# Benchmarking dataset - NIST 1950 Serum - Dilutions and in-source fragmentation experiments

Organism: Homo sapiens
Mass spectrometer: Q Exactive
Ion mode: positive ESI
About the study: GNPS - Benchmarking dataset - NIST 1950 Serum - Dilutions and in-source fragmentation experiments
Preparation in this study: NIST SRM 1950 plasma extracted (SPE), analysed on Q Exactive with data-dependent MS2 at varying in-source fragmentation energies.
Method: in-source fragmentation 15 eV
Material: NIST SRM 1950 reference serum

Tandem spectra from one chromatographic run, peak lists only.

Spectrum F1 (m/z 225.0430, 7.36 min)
- main peaks, over 10%: 225.0427
- other peaks, up to 10%: 120.0651

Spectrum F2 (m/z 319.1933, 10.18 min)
- main peaks, over 10%: 56.9651, 319.1940
- other peaks, up to 10%: 76.9662, 98.9842, 216.0679, 313.0043

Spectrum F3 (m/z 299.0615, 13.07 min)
- main peaks, over 10%: 283.0302, 299.0619
- other peaks, up to 10%: 64.0663, 142.9848, 169.1210, 236.8400, 281.0531, 285.0286

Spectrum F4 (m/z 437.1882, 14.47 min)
- main peaks, over 10%: 90.9767, 301.2115, 437.1915
- other peaks, up to 10%: 59.0788, 70.0428, 80.0173, 98.0053, 235.0385, 296.1939, 296.2252, 345.7940, 369.1952

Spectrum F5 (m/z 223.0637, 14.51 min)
- main peaks, over 10%: 160.0632, 223.0637
- other peaks, up to 10%: 91.8652, 155.1643

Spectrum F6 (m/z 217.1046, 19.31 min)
- main peaks, over 10%: 80.9479, 90.9766, 217.1046

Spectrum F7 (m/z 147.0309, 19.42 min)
- main peaks, over 10%: 123.9643, 124.0148, 142.0254
- other peaks, up to 10%: 64.9276, 97.0075, 105.9537, 122.0191, 147.0307
